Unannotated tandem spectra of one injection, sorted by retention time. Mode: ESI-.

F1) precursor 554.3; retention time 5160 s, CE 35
279.3, 2
493.5, 4
504.4, 100

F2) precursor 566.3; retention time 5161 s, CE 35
280.3, 3
504.6, 24
505.3, 100
506.4, 70

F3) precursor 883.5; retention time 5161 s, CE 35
255.3, 7
293.3, 3
297.0, 3
329.3, 100
330.3, 22
391.3, 11
392.4, 3
465.3, 46
466.4, 8
553.4, 11
554.5, 4
571.5, 8
572.4, 5
627.3, 25
628.4, 11
645.4, 6
703.5, 4
721.6, 11
722.5, 9
726.3, 3
786.4, 2
804.6, 6
825.5, 6

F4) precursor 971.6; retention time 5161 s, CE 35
452.3, 100
453.4, 60
810.5, 3
821.7, 2

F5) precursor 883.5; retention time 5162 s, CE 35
255.3, 12
291.1, 2
297.1, 5
328.2, 2
329.3, 100
391.3, 12
465.2, 36
553.4, 23
571.4, 19
627.3, 36
645.1, 3
703.5, 4
721.5, 17

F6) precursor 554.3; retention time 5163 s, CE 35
493.5, 2
504.4, 100

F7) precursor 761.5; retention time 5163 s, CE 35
293.3, 16
329.2, 14
357.2, 3
375.3, 5
431.3, 3
695.5, 5
743.5, 100

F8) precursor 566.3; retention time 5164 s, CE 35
504.5, 19
505.3, 100
506.3, 80

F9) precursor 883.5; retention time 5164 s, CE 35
255.3, 8
293.5, 3
297.1, 2
329.3, 100
330.3, 14
391.3, 9
465.2, 39
466.4, 8
497.5, 3
553.3, 15
554.3, 6
571.4, 11
626.3, 2
627.4, 27
628.5, 12
703.6, 4
721.5, 16
722.4, 4
804.6, 5
825.6, 5

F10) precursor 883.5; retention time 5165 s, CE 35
255.2, 6
293.3, 2
327.3, 3
328.3, 3
329.3, 100
391.2, 13
409.5, 2
465.3, 41
553.4, 21
571.4, 11
627.4, 45
703.6, 3
721.5, 11
725.4, 3
822.3, 3
832.7, 7

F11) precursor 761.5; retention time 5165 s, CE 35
293.3, 15
311.2, 2
329.3, 16
695.5, 9
743.5, 100
744.4, 2

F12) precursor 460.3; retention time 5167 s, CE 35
139.8, 7
155.2, 3
196.0, 100
263.2, 11
279.2, 5
399.3, 94
417.5, 4
423.9, 2
424.5, 2
441.3, 4
442.4, 5

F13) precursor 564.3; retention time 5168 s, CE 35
279.4, 2
504.4, 100

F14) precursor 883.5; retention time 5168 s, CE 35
255.3, 8
297.2, 2
327.3, 2
329.2, 100
363.2, 7
391.3, 14
463.4, 2
465.3, 36
553.3, 18
571.5, 18
627.3, 37
645.5, 5
703.8, 2
721.5, 14
725.4, 4
823.7, 2
832.5, 4

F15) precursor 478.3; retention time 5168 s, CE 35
281.3, 100
282.3, 53

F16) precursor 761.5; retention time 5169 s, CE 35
293.4, 18
309.4, 3
329.3, 17
649.5, 3
695.6, 7
743.5, 100

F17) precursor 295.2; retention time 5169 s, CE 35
157.0, 4
179.1, 3
183.1, 2
195.1, 34
277.2, 100

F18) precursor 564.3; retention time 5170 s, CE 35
279.4, 2
504.3, 100

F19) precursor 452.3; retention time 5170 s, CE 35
196.0, 2
255.2, 100

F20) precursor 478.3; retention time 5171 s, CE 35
281.3, 100
282.3, 26

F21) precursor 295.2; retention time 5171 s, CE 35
157.1, 3
179.1, 3
195.1, 37
277.2, 100

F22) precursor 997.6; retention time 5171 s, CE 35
281.4, 21
478.3, 100
703.5, 2
907.2, 4
968.6, 5
979.5, 3

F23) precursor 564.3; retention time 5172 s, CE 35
504.3, 100

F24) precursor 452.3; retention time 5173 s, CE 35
195.9, 2
255.2, 100

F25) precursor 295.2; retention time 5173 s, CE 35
157.1, 3
179.1, 4
195.2, 34
277.3, 100

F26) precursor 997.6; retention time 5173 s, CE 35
281.4, 20
478.4, 100

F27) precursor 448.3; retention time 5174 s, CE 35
140.0, 11
152.9, 2
196.0, 100
251.4, 24
387.3, 88
405.3, 7
412.0, 3

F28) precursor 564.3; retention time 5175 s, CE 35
504.4, 100
505.3, 17

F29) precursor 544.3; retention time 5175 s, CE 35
439.3, 2
457.4, 100

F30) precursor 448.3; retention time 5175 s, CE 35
140.0, 13
196.0, 92
251.3, 17
387.3, 100
388.4, 3
405.3, 5
412.1, 4
429.3, 2

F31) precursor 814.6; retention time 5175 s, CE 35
277.3, 4
279.3, 42
295.3, 46
504.4, 100
755.6, 4

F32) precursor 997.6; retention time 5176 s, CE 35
281.3, 14
478.4, 100

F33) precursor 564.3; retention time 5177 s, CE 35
504.4, 100
505.3, 9

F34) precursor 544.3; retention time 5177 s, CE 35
439.4, 3
457.3, 100

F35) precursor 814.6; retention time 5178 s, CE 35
277.3, 4
279.3, 41
295.3, 42
504.4, 100
755.5, 3

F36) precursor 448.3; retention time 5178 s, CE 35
140.0, 6
196.0, 100
251.4, 24
387.4, 86
405.3, 3

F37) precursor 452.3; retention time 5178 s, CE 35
196.1, 4
255.3, 100

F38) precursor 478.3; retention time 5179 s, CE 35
281.3, 100

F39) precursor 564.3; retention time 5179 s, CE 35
504.3, 100
505.4, 15

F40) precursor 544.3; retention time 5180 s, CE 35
457.3, 100

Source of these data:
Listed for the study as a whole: food metagenome, blank sample
MS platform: LTQ-FT (Thermo Fisher Scientific)
Run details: organism: food metagenome; food: Pork hum
Title: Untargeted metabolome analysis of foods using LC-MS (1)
